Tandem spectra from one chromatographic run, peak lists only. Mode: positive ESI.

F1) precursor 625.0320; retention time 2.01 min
strong (>30%): 622.028 623.030
medium (5-30%): 540.005 477.988 558.015 541.006
weak (<5%): 393.970 475.991 455.987 413.976

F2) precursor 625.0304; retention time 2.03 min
strong (>30%): 622.028 623.030
medium (5-30%): 540.004 477.987 558.016
weak (<5%): 393.970 541.004 455.985 475.992 331.952

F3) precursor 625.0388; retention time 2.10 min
strong (>30%): 622.028 623.031
medium (5-30%): 540.004 477.987 558.013
weak (<5%): 541.007 455.986 475.993 393.968

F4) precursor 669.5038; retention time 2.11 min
strong (>30%): 622.028 623.030
medium (5-30%): 540.008 455.986 393.982 535.682 463.853 567.943 229.951
weak (<5%): 415.995

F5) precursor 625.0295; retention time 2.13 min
strong (>30%): 622.027 623.030
medium (5-30%): 540.003 477.988 393.969
weak (<5%): 558.013 541.005 475.992 331.952 415.971

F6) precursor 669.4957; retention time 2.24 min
strong (>30%): 622.029
medium (5-30%): 623.028 558.022 624.026 540.010 557.986 413.991 234.129 496.728 477.988

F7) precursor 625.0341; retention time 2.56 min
strong (>30%): 622.028 623.030
medium (5-30%): 540.004 558.015 477.987
weak (<5%): 541.007 393.967 475.991 413.973

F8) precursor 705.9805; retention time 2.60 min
strong (>30%): 644.006 602.023
medium (5-30%): 622.017 86.100 478.126 577.119 211.138 645.003 329.961 552.186

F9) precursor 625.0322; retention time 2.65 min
strong (>30%): 622.028
medium (5-30%): 623.030 540.005 477.989 558.014
weak (<5%): 393.968 475.992 455.984 541.007

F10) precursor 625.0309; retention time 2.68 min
strong (>30%): 622.027 623.030
medium (5-30%): 540.004 477.988 558.014
weak (<5%): 541.005 413.973 475.992 393.968 455.986

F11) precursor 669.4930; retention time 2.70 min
strong (>30%): 622.024
medium (5-30%): 623.021 602.020 540.004 624.063 477.985 98.982 520.000 621.804 269.016

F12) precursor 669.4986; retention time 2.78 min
strong (>30%): 622.026
medium (5-30%): 624.020 540.001 623.029 558.000 393.969 451.482 415.979 542.059 620.440

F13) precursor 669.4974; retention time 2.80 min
strong (>30%): 622.025
medium (5-30%): 623.031 540.011 558.026 478.002 211.134 559.036 648.689 239.095 331.953

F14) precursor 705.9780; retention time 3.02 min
strong (>30%): 644.007
medium (5-30%): 622.021 602.019 398.904 645.002 627.286 349.958 197.903 579.829 86.093

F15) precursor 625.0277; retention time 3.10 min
strong (>30%): 622.028 623.031
medium (5-30%): 540.005 477.989 541.007
weak (<5%): 393.969 558.013 475.991 455.984

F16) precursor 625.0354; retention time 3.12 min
strong (>30%): 622.028 623.030
medium (5-30%): 540.004 477.988 558.014
weak (<5%): 475.993 393.969 455.984 541.007

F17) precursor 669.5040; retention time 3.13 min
strong (>30%): 622.021 623.021
medium (5-30%): 540.003 624.037 435.990 364.239 228.900 506.826 120.987 393.972

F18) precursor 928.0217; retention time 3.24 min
strong (>30%): 307.001 308.996
medium (5-30%): 624.989 644.011 626.995 308.000 608.985 625.989 606.977 609.984

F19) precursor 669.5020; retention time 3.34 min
strong (>30%): 622.027
medium (5-30%): 623.035 539.997 602.022 184.989 659.998 467.898 452.828 612.854 269.972

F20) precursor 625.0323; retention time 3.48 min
strong (>30%): 622.028 623.030
medium (5-30%): 540.006 477.987 558.014
weak (<5%): 475.992 393.969 541.005 455.987 413.974

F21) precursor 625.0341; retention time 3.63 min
strong (>30%): 622.028 623.031
medium (5-30%): 540.005 477.988 558.016 541.006 393.970
weak (<5%): 455.986 331.954 475.991

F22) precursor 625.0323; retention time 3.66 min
strong (>30%): 622.028 623.031
medium (5-30%): 540.004 477.987 558.014
weak (<5%): 393.970 475.991 541.007 331.952 455.987

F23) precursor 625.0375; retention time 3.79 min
strong (>30%): 622.028 623.030
medium (5-30%): 540.005 477.988 393.967 558.015
weak (<5%): 541.007 475.994 455.986

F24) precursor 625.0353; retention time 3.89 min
strong (>30%): 622.028 623.030
medium (5-30%): 540.004 477.988 558.014 393.971 475.991 541.008
weak (<5%): 455.987 415.969

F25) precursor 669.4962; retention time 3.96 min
strong (>30%): 622.029
medium (5-30%): 623.036 624.028 248.922 540.004 252.131 288.099 86.104 602.029 246.185

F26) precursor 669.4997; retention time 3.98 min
strong (>30%): 622.029
medium (5-30%): 623.034 540.000 540.999 518.008 332.907 359.168 602.010 326.077 219.151

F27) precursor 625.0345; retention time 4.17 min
strong (>30%): 622.028 623.031
medium (5-30%): 540.005 477.990 558.017
weak (<5%): 393.969 541.007 475.994 415.972 455.987

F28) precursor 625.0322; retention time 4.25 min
strong (>30%): 622.028 623.030
medium (5-30%): 540.005 477.988 558.015 475.994 541.006 393.971
weak (<5%): 455.984 331.954

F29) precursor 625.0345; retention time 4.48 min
strong (>30%): 622.028 623.031
medium (5-30%): 540.004 477.987 558.016 393.969 541.007
weak (<5%): 475.993

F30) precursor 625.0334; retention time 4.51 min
strong (>30%): 622.028 623.030
medium (5-30%): 540.005 477.988 558.016 475.992
weak (<5%): 541.008 455.985 393.969

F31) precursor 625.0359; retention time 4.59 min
strong (>30%): 622.028 623.030
medium (5-30%): 540.004 477.988 558.016
weak (<5%): 393.971 541.007 475.992 455.985 413.974

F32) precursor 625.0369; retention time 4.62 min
strong (>30%): 622.028 623.031
medium (5-30%): 540.005 477.989 558.015 393.969
weak (<5%): 475.991 541.009 455.984 331.952

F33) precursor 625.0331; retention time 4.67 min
strong (>30%): 622.028 623.030
medium (5-30%): 540.005 477.989 558.015
weak (<5%): 393.971 455.988 475.992 541.006

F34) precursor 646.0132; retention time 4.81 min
strong (>30%): 644.019
medium (5-30%): 123.058 426.115 102.089 292.101 177.100 294.174 583.886 152.196 381.103

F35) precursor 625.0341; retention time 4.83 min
strong (>30%): 622.028 623.030
medium (5-30%): 540.004 477.989 558.015
weak (<5%): 475.992 541.006 393.968 455.985

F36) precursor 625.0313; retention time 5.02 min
strong (>30%): 622.029 623.031
medium (5-30%): 540.006 477.989 558.014
weak (<5%): 393.969 475.992 541.004 331.953 413.976

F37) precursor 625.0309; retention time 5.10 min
strong (>30%): 622.028 623.030
medium (5-30%): 540.006 477.989 558.015
weak (<5%): 393.971 475.992 541.008 455.987 331.954

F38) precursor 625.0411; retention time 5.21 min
strong (>30%): 622.028 623.031
medium (5-30%): 540.004 477.988
weak (<5%): 558.014 393.969 475.993 541.008 455.985

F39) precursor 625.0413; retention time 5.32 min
strong (>30%): 622.029 623.032
medium (5-30%): 540.005 477.987 558.015
weak (<5%): 393.971 475.994 541.007 455.985 331.954

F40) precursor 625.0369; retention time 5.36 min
strong (>30%): 622.028 623.031
medium (5-30%): 540.005 477.988 541.006 558.014
weak (<5%): 413.976 393.968 415.971 455.986

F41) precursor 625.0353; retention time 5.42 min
strong (>30%): 622.029 623.031
medium (5-30%): 540.005 558.014 477.986 393.969
weak (<5%): 475.991 541.005 415.971 413.976

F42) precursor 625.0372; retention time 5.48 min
strong (>30%): 622.028 623.031
medium (5-30%): 540.006 477.988 558.015
weak (<5%): 393.970 541.007 475.995 413.974 331.953

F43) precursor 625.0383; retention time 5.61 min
strong (>30%): 622.029 623.032
medium (5-30%): 540.005 477.988 393.969 558.015
weak (<5%): 541.009 475.994 455.986 415.972

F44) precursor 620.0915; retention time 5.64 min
strong (>30%): 540.005 477.988 558.015
medium (5-30%): 393.969 455.987 475.992 415.970 413.978 541.005 331.955

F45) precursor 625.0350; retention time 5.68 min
strong (>30%): 622.028 623.030
medium (5-30%): 540.005 477.988 558.016
weak (<5%): 541.006 393.971 455.986 475.994 415.972

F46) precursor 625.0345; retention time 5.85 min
strong (>30%): 622.029 623.031
medium (5-30%): 540.004 477.988 475.994
weak (<5%): 541.006 558.014 393.969 413.973 455.985

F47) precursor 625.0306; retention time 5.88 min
strong (>30%): 622.028 623.031
medium (5-30%): 540.006 477.989 558.016 541.007 393.971
weak (<5%): 475.990 415.974 455.991

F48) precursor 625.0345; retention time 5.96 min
strong (>30%): 622.029 623.031
medium (5-30%): 540.004 477.987 393.969 558.013
weak (<5%): 541.005 413.977 475.994 455.985

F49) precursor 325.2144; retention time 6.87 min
strong (>30%): 325.215
medium (5-30%): 170.058 323.133 117.069 171.011 93.069 307.146 223.029 206.107 239.092

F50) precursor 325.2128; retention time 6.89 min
strong (>30%): 325.212
medium (5-30%): 323.195 207.181 223.160 137.981 277.080 110.064 204.185 137.146 145.067

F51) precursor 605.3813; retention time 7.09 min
strong (>30%): 327.228 328.228
medium (5-30%): 301.139 325.212 329.235 302.143 326.216 325.265 330.241 326.167

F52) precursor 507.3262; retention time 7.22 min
strong (>30%): 507.326
medium (5-30%): 341.250 179.010 126.053 167.018 200.115 230.126 231.092 313.230 211.147

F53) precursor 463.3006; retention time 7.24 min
strong (>30%): 463.299
medium (5-30%): 345.230 323.249 162.907 197.037 184.957 244.050 327.223 337.091 203.938

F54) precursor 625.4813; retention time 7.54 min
strong (>30%): 622.027 623.031
medium (5-30%): 540.006 327.228 541.009 477.987
weak (<5%): 475.987 558.014 393.973 413.973

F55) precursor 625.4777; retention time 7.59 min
strong (>30%): 622.029 623.030
medium (5-30%): 540.007 327.229 477.987 541.008
weak (<5%): 475.991 558.021 455.986 289.942

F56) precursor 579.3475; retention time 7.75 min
strong (>30%): 579.349 301.139
medium (5-30%): 577.405 283.221 321.234 140.088 162.903 167.108 236.933 126.064

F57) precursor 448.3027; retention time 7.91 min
strong (>30%): 201.127
medium (5-30%): 301.138 173.097 145.064 273.142 229.156 257.184 319.154 283.132 255.146

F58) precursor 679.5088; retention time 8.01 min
strong (>30%): 351.249
medium (5-30%): 352.252 305.244 349.235
weak (<5%): 349.267 353.257 378.333

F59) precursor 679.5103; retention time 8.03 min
strong (>30%): 351.250
medium (5-30%): 352.254 305.246 306.249
weak (<5%): 353.255 349.271 350.269

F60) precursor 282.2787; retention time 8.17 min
strong (>30%): 95.086 93.070 97.068 241.156 83.087 159.079 189.130 197.135 157.101 185.131

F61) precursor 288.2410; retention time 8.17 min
strong (>30%): 288.243 119.087 159.113 269.223 95.082 143.083 121.101 286.228 147.119 105.070

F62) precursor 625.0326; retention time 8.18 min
strong (>30%): 622.030 623.031
medium (5-30%): 540.005 477.986 393.970 558.017 541.007
weak (<5%): 455.986 475.996 413.976

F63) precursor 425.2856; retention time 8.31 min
strong (>30%): 425.287
medium (5-30%): 185.046 343.194 195.122 261.094 205.021 132.104 201.995 203.110 301.138

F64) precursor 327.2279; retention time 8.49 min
strong (>30%): 327.228
medium (5-30%): 285.297 325.210 285.271 149.133 135.117 103.074 285.284 164.008 325.288

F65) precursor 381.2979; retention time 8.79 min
strong (>30%): 338.339 321.314 381.293 121.102 303.297 296.280 114.094 97.067 109.101 93.067

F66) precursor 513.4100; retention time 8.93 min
strong (>30%): 513.415
medium (5-30%): 199.065 252.898 511.244 199.118 283.259 263.231 411.080
weak (<5%): 248.169 259.106

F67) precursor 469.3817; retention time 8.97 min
strong (>30%): 469.384
medium (5-30%): 140.076 467.547 212.044 346.827 120.042 195.047 124.085 333.106 359.192

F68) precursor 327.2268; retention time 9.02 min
strong (>30%): 327.228
medium (5-30%): 228.897 325.216 131.083 159.107 233.889 111.117 160.084 124.123 95.084

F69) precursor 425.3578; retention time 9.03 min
strong (>30%): 425.356
medium (5-30%): 305.104 275.232 109.105 230.129 259.081 178.133 135.114 167.067 241.084

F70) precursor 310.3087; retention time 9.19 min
strong (>30%): 310.307
medium (5-30%): 168.142 103.078 96.096 97.992 116.107 247.106 157.097 172.172 183.034

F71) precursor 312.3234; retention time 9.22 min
strong (>30%): 312.324 310.309
medium (5-30%): 157.100 94.979 88.070 97.097 109.098 201.155 256.259 278.215

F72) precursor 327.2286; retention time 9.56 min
strong (>30%): 327.227
medium (5-30%): 325.331 324.310 258.190 325.208 131.086 209.136 142.092 83.082 256.271

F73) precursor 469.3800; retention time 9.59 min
strong (>30%): 469.387
medium (5-30%): 287.187 174.144 467.539 123.117 262.837 389.400 466.336 449.819 207.132

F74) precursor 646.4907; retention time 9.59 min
strong (>30%): 646.491
medium (5-30%): 321.237 187.065 306.254 383.142 164.061 643.181 186.129 335.187 637.387

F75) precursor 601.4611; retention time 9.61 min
strong (>30%): 601.461
weak (<5%): 558.010 327.235 114.138 558.997 134.097 259.865 107.083 217.887 405.901

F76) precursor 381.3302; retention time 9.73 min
strong (>30%): 381.333
medium (5-30%): 321.316 340.356 149.143 121.096 182.091 86.059 127.110 157.110 165.135

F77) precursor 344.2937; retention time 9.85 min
strong (>30%): 344.295
medium (5-30%): 121.102 107.090 159.044 306.776 328.270 202.139 283.153 222.999 119.079

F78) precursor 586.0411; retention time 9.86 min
strong (>30%): 558.014
medium (5-30%): 475.988 586.047 455.994 180.973 559.016 496.009 191.094 424.175 416.270

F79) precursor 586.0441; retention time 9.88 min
strong (>30%): 558.013 586.047 475.990
medium (5-30%): 175.017 329.949 393.970 125.991 441.305 413.989 559.024

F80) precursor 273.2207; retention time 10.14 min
strong (>30%): 273.220 258.194 135.079
medium (5-30%): 145.099 117.075 149.101 107.083 162.102 203.179 97.065

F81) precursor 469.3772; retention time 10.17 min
strong (>30%): 469.383
medium (5-30%): 427.326 287.177 164.078 344.344 430.207 453.249 387.223 466.488 149.129

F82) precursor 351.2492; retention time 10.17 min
strong (>30%): 80.059 84.043 151.038 284.295 275.242 304.219 107.086 125.098 170.151 115.130

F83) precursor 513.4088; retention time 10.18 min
strong (>30%): 513.409
medium (5-30%): 469.369 318.781 381.784 283.262 408.789 319.797 470.362 470.326 190.901

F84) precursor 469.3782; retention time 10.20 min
strong (>30%): 469.381
medium (5-30%): 466.538 165.087 287.164 109.103 467.511 456.764 430.377
weak (<5%): 380.009 98.988

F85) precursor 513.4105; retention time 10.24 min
strong (>30%): 513.410
medium (5-30%): 469.378 453.786 318.781 122.109 123.119 282.799 470.312 195.099 281.260

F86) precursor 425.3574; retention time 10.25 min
strong (>30%): 425.360
medium (5-30%): 193.120 409.403 109.103 412.358 191.067 378.364 76.917 236.006 127.108

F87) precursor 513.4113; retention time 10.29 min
strong (>30%): 513.412
medium (5-30%): 470.337 190.903 469.379 123.084 349.188 336.812 247.140 205.089 217.161

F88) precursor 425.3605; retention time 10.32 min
strong (>30%): 425.358
medium (5-30%): 111.121 189.138 256.082 116.974 211.041 292.213 174.987 229.066 387.161

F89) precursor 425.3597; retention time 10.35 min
strong (>30%): 425.358
medium (5-30%): 192.187 153.129 383.186 121.101 164.921 231.095 181.044 215.030 174.991

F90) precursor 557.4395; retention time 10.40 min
strong (>30%): 557.442
medium (5-30%): 327.226 555.442 167.123 238.183 190.898 257.225 124.092 164.039 427.367

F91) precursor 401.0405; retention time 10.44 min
strong (>30%): 399.318 355.234 116.975 172.133 201.123 190.905 269.290 107.082 310.177 78.063

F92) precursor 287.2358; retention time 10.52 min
strong (>30%): 285.221 287.232 212.880 217.883 192.875 119.086 145.100 143.085 215.890 204.864

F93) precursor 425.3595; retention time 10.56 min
strong (>30%): 425.357
medium (5-30%): 169.038 201.019 199.029 189.009 101.068 423.266 195.016 169.095 213.034

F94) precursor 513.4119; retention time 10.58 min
strong (>30%): 513.408
medium (5-30%): 470.390 453.783 318.793 469.389 288.173 95.090 397.349 247.106 233.124

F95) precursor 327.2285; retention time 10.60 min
strong (>30%): 327.230
medium (5-30%): 215.890 261.894 217.884 243.879 232.859 98.965 235.900 233.904 115.966

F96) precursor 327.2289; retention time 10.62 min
strong (>30%): 327.226
medium (5-30%): 233.901 325.213 220.866 215.892 234.900 194.867 228.897 235.895 263.885

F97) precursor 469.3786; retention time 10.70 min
strong (>30%): 469.381
medium (5-30%): 287.173 339.158 185.015 327.223 133.004 155.020 288.183 107.086 169.028

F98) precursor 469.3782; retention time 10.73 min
strong (>30%): 287.177 466.529 199.025 109.099 174.995
medium (5-30%): 248.966 129.095 194.027 308.209 104.974

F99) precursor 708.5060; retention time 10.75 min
strong (>30%): 551.325 495.265 663.449 607.388 664.460 608.386 496.270 552.323
medium (5-30%): 609.385 665.466

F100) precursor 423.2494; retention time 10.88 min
strong (>30%): 170.994 173.009 153.017 174.990 213.024 158.996 198.998 185.013 189.007 359.206

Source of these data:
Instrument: maXis
Study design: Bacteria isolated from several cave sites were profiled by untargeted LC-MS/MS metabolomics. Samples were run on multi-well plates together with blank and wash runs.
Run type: blank
Title: Cave Bacteria Metabolic Profiling
MassIVE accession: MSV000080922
